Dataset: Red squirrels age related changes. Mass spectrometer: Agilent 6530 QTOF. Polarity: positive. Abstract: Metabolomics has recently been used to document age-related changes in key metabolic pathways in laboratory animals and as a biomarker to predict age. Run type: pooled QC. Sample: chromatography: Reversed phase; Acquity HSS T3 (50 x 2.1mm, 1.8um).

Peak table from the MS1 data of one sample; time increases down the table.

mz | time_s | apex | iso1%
199.170 | 1034 | 2.6e3 | 20
267.195 | 1034 | 1.3e4 | 20
341.168 | 1034 | 3.8e3 | 17
239.163 | 1034 | 3.5e3 | 18
249.186 | 1035 | 1.0e4 | 19
285.208 | 1035 | 8.7e3 | 21
303.218 | 1035 | 3.2e3 | 25
140.988 | 1035 | 2.8e3 | -
259.172 | 1035 | 2.4e3 | -
276.200 | 1036 | 1.3e4 | 20
309.171 | 1037 | 6.8e3 | -
207.136 | 1037 | 4.2e3 | 19
185.152 | 1037 | 3.3e3 | -
139.968 | 1037 | 2.7e3 | -
193.123 | 1038 | 3.0e3 | -
272.258 | 1038 | 2.5e3 | -
343.177 | 1039 | 3.1e3 | -
318.301 | 1040 | 3.0e3 | -
149.004 | 1041 | 2.7e3 | -
235.149 | 1042 | 2.5e3 | -
139.967 | 1044 | 3.2e3 | -
383.173 | 1047 | 2.4e3 | -
265.189 | 1047 | 3.2e3 | -
140.989 | 1048 | 3.1e3 | -
283.176 | 1048 | 3.1e3 | -
223.167 | 1049 | 5.3e3 | -
230.249 | 1049 | 8.5e3 | 18
134.565 | 1050 | 4.8e3 | -
268.123 | 1050 | 3.0e3 | -
315.116 | 1050 | 2.4e3 | -
273.102 | 1050 | 7.0e3 | -
155.079 | 1050 | 2.9e3 | -
137.542 | 1052 | 2.6e3 | -
312.068 | 1052 | 2.5e3 | -
149.060 | 1052 | 9.6e3 | 12
217.085 | 1052 | 4.2e3 | -
326.046 | 1052 | 3.4e3 | -
158.055 | 1053 | 1.3e4 | 23
279.056 | 1053 | 5.2e3 | 25
234.589 | 1053 | 4.7e3 | -
303.231 | 1053 | 2.7e3 | -
321.243 | 1053 | 4.2e3 | 27
193.123 | 1053 | 3.1e3 | -
140.993 | 1055 | 3.2e3 | -
277.179 | 1055 | 3.2e3 | -
290.269 | 1056 | 9.5e3 | 22
274.273 | 1057 | 4.0e3 | 20
327.187 | 1058 | 3.6e3 | -
253.217 | 1058 | 1.4e4 | 16
405.227 | 1058 | 5.3e3 | 29
289.237 | 1058 | 4.5e3 | -
334.297 | 1059 | 2.4e3 | -
334.294 | 1060 | 3.0e3 | -
123.004 | 1060 | 2.9e3 | -
409.165 | 1061 | 2.7e3 | 29
172.170 | 1063 | 1.1e4 | 17
307.189 | 1063 | 6.3e3 | 19
194.146 | 1064 | 3.4e3 | -
249.183 | 1064 | 4.3e3 | 21
167.067 | 1064 | 2.4e3 | -
461.255 | 1065 | 3.8e3 | 38
519.259 | 1065 | 2.3e3 | 35
200.025 | 1065 | 2.5e3 | -
251.166 | 1068 | 3.1e3 | -
233.152 | 1068 | 2.4e3 | -
267.162 | 1069 | 3.1e3 | 19
344.280 | 1070 | 1.4e4 | 22
423.200 | 1070 | 6.1e3 | 21
295.192 | 1070 | 7.4e3 | 21
113.964 | 1070 | 5.1e3 | -
279.101 | 1070 | 3.9e3 | 18
549.267 | 1070 | 2.8e3 | 28
317.188 | 1071 | 3.9e3 | -
351.251 | 1071 | 3.6e3 | 30
357.204 | 1072 | 3.1e3 | -
143.032 | 1072 | 2.4e3 | -
230.248 | 1073 | 7.8e3 | 21
140.988 | 1075 | 3.0e3 | -
223.132 | 1075 | 1.0e4 | 18
140.993 | 1076 | 3.3e3 | -
171.138 | 1076 | 2.3e3 | -
344.226 | 1078 | 6.2e3 | 31
251.165 | 1078 | 5.1e3 | 23
269.175 | 1079 | 6.7e3 | 17
221.151 | 1079 | 3.0e3 | -
838.054 | 1080 | 3.0e3 | 49
660.059 | 1081 | 1.0e4 | 12
660.258 | 1081 | 7.3e3 | -
660.457 | 1081 | 5.5e3 | -
435.290 | 1081 | 4.5e3 | 35
833.810 | 1081 | 3.9e3 | 124
822.316 | 1081 | 3.4e3 | -
663.654 | 1081 | 3.1e3 | -
827.815 | 1081 | 2.5e3 | -
783.072 | 1081 | 2.5e3 | 47
828.065 | 1081 | 8.1e3 | -
834.060 | 1081 | 5.0e3 | 88
663.054 | 1081 | 4.4e3 | 39
663.453 | 1081 | 4.4e3 | 18
810.833 | 1081 | 3.5e3 | 56
